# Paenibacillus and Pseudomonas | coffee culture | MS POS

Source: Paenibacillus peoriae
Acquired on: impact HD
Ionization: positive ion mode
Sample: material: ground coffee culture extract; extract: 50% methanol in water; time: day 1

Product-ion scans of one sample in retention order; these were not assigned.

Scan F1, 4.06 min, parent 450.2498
m/z: 450.250 | rel: 1.00 / m/z: 448.195 | rel: 0.17 / m/z: 447.194 | rel: 0.09 / m/z: 430.166 | rel: 0.09 / m/z: 339.162 | rel: 0.09 / m/z: 338.161 | rel: 0.15 / m/z: 338.125 | rel: 0.09 / m/z: 337.160 | rel: 0.93 / m/z: 232.105 | rel: 0.10 / m/z: 224.065 | rel: 0.20 / m/z: 216.076 | rel: 0.08 / m/z: 207.084 | rel: 0.31 / m/z: 195.060 | rel: 0.67 / m/z: 179.088 | rel: 0.22 / m/z: 160.043 | rel: 0.19 / m/z: 137.021 | rel: 0.17 / m/z: 120.039 | rel: 0.17 / m/z: 110.019 | rel: 0.08

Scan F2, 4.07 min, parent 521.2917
m/z: 521.292 | rel: 1.00 / m/z: 519.315 | rel: 0.09 / m/z: 519.260 | rel: 0.09 / m/z: 519.201 | rel: 0.10 / m/z: 518.263 | rel: 0.08 / m/z: 518.241 | rel: 0.07 / m/z: 518.175 | rel: 0.06 / m/z: 409.203 | rel: 0.21 / m/z: 408.202 | rel: 0.87 / m/z: 362.194 | rel: 0.09 / m/z: 295.110 | rel: 0.42 / m/z: 281.111 | rel: 0.07 / m/z: 195.059 | rel: 0.32 / m/z: 188.042 | rel: 0.07 / m/z: 152.071 | rel: 0.06 / m/z: 95.002 | rel: 0.08 / m/z: 86.048 | rel: 0.15 / m/z: 80.985 | rel: 0.08

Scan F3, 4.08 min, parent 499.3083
m/z: 497.280 | rel: 0.17 / m/z: 497.203 | rel: 0.30 / m/z: 496.299 | rel: 0.15 / m/z: 496.233 | rel: 0.16 / m/z: 496.191 | rel: 0.18 / m/z: 484.163 | rel: 0.15 / m/z: 439.736 | rel: 0.12 / m/z: 289.117 | rel: 0.12 / m/z: 258.090 | rel: 0.13 / m/z: 255.110 | rel: 0.13 / m/z: 245.165 | rel: 0.23 / m/z: 196.071 | rel: 0.14 / m/z: 195.058 | rel: 1.00 / m/z: 161.024 | rel: 0.12 / m/z: 120.042 | rel: 0.25 / m/z: 110.017 | rel: 0.12 / m/z: 86.049 | rel: 0.51 / m/z: 80.984 | rel: 0.22

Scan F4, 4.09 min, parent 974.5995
m/z: 974.600 | rel: 1.00 / m/z: 972.551 | rel: 0.01 / m/z: 971.569 | rel: 0.01 / m/z: 971.481 | rel: 0.01 / m/z: 862.511 | rel: 0.01 / m/z: 861.518 | rel: 0.02 / m/z: 709.436 | rel: 0.02 / m/z: 638.397 | rel: 0.01 / m/z: 621.387 | rel: 0.01 / m/z: 620.383 | rel: 0.01 / m/z: 619.381 | rel: 0.01 / m/z: 521.312 | rel: 0.01 / m/z: 438.271 | rel: 0.01 / m/z: 437.266 | rel: 0.01 / m/z: 338.194 | rel: 0.01 / m/z: 211.117 | rel: 0.01 / m/z: 136.036 | rel: 0.01 / m/z: 86.050 | rel: 0.01

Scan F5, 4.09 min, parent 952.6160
m/z: 950.588 | rel: 0.61 / m/z: 949.587 | rel: 1.00 / m/z: 821.521 | rel: 0.07 / m/z: 709.435 | rel: 0.12 / m/z: 708.433 | rel: 0.35 / m/z: 637.391 | rel: 0.15 / m/z: 632.438 | rel: 0.09 / m/z: 630.423 | rel: 0.08 / m/z: 620.384 | rel: 0.14 / m/z: 619.382 | rel: 0.39 / m/z: 538.322 | rel: 0.16 / m/z: 521.309 | rel: 0.09 / m/z: 520.309 | rel: 0.27 / m/z: 519.352 | rel: 0.19 / m/z: 437.268 | rel: 0.35 / m/z: 406.260 | rel: 0.13 / m/z: 338.194 | rel: 0.35 / m/z: 225.099 | rel: 0.16

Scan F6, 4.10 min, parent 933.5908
m/z: 933.590 | rel: 1.00 / m/z: 931.570 | rel: 0.04 / m/z: 931.430 | rel: 0.06 / m/z: 930.572 | rel: 0.05 / m/z: 930.488 | rel: 0.05 / m/z: 930.443 | rel: 0.05 / m/z: 930.341 | rel: 0.03 / m/z: 606.335 | rel: 0.03 / m/z: 521.286 | rel: 0.03 / m/z: 320.144 | rel: 0.05 / m/z: 309.204 | rel: 0.03 / m/z: 247.159 | rel: 0.09 / m/z: 195.058 | rel: 0.02 / m/z: 163.006 | rel: 0.03 / m/z: 136.039 | rel: 0.03 / m/z: 120.041 | rel: 0.04 / m/z: 86.048 | rel: 0.06 / m/z: 80.983 | rel: 0.03

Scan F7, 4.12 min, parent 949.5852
m/z: 949.585 | rel: 1.00 / m/z: 708.431 | rel: 0.04 / m/z: 632.440 | rel: 0.06 / m/z: 631.426 | rel: 0.03 / m/z: 630.423 | rel: 0.08 / m/z: 619.383 | rel: 0.05 / m/z: 602.428 | rel: 0.03 / m/z: 538.323 | rel: 0.02 / m/z: 520.349 | rel: 0.03 / m/z: 520.310 | rel: 0.05 / m/z: 519.350 | rel: 0.12 / m/z: 437.269 | rel: 0.04 / m/z: 406.260 | rel: 0.09 / m/z: 338.195 | rel: 0.04 / m/z: 320.145 | rel: 0.05 / m/z: 293.167 | rel: 0.05 / m/z: 291.153 | rel: 0.03 / m/z: 263.154 | rel: 0.05

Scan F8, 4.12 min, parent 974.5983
m/z: 974.599 | rel: 1.00 / m/z: 972.559 | rel: 0.05 / m/z: 972.431 | rel: 0.03 / m/z: 972.388 | rel: 0.02 / m/z: 971.567 | rel: 0.06 / m/z: 971.488 | rel: 0.03 / m/z: 971.412 | rel: 0.02 / m/z: 861.516 | rel: 0.03 / m/z: 734.441 | rel: 0.03 / m/z: 709.438 | rel: 0.02 / m/z: 663.411 | rel: 0.02 / m/z: 645.398 | rel: 0.02 / m/z: 527.279 | rel: 0.02 / m/z: 338.192 | rel: 0.02 / m/z: 251.115 | rel: 0.03 / m/z: 227.082 | rel: 0.02 / m/z: 86.047 | rel: 0.03 / m/z: 80.984 | rel: 0.02

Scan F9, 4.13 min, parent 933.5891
m/z: 933.589 | rel: 1.00 / m/z: 931.470 | rel: 0.20 / m/z: 931.379 | rel: 0.11 / m/z: 930.485 | rel: 0.34 / m/z: 930.406 | rel: 0.08 / m/z: 930.372 | rel: 0.07 / m/z: 325.172 | rel: 0.06 / m/z: 320.144 | rel: 0.09 / m/z: 275.156 | rel: 0.07 / m/z: 247.159 | rel: 0.12 / m/z: 229.130 | rel: 0.08 / m/z: 227.081 | rel: 0.08 / m/z: 195.060 | rel: 0.07 / m/z: 184.075 | rel: 0.08 / m/z: 163.005 | rel: 0.09 / m/z: 136.039 | rel: 0.09 / m/z: 120.039 | rel: 0.10 / m/z: 86.049 | rel: 0.14

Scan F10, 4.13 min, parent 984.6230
m/z: 984.621 | rel: 1.00 / m/z: 982.487 | rel: 0.09 / m/z: 981.601 | rel: 0.09 / m/z: 981.542 | rel: 0.07 / m/z: 981.501 | rel: 0.07 / m/z: 981.432 | rel: 0.05 / m/z: 980.597 | rel: 0.07 / m/z: 920.535 | rel: 0.06 / m/z: 678.348 | rel: 0.12 / m/z: 612.321 | rel: 0.09 / m/z: 572.341 | rel: 0.11 / m/z: 570.324 | rel: 0.08 / m/z: 527.280 | rel: 0.07 / m/z: 344.148 | rel: 0.08 / m/z: 320.145 | rel: 0.07 / m/z: 229.130 | rel: 0.07 / m/z: 211.118 | rel: 0.06 / m/z: 163.007 | rel: 0.07

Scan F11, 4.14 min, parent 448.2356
m/z: 446.199 | rel: 0.29 / m/z: 446.152 | rel: 0.30 / m/z: 343.090 | rel: 0.15 / m/z: 340.116 | rel: 0.29 / m/z: 337.161 | rel: 1.00 / m/z: 294.095 | rel: 0.15 / m/z: 267.093 | rel: 0.15 / m/z: 253.174 | rel: 0.17 / m/z: 195.061 | rel: 0.67 / m/z: 179.085 | rel: 0.19 / m/z: 174.068 | rel: 0.15 / m/z: 166.053 | rel: 0.26 / m/z: 163.045 | rel: 0.18 / m/z: 161.028 | rel: 0.15 / m/z: 137.023 | rel: 0.20 / m/z: 120.039 | rel: 0.21 / m/z: 95.999 | rel: 0.16 / m/z: 86.048 | rel: 0.23

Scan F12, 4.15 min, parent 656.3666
m/z: 654.336 | rel: 0.02 / m/z: 654.261 | rel: 0.02 / m/z: 653.330 | rel: 0.02 / m/z: 428.208 | rel: 0.05 / m/z: 282.135 | rel: 0.11 / m/z: 281.131 | rel: 0.47 / m/z: 253.133 | rel: 0.03 / m/z: 245.101 | rel: 0.02 / m/z: 230.133 | rel: 0.13 / m/z: 229.130 | rel: 1.00 / m/z: 195.059 | rel: 0.04 / m/z: 184.076 | rel: 0.02 / m/z: 183.118 | rel: 0.04 / m/z: 156.068 | rel: 0.04 / m/z: 120.039 | rel: 0.02 / m/z: 86.048 | rel: 0.02 / m/z: 71.017 | rel: 0.02 / m/z: 70.013 | rel: 0.18
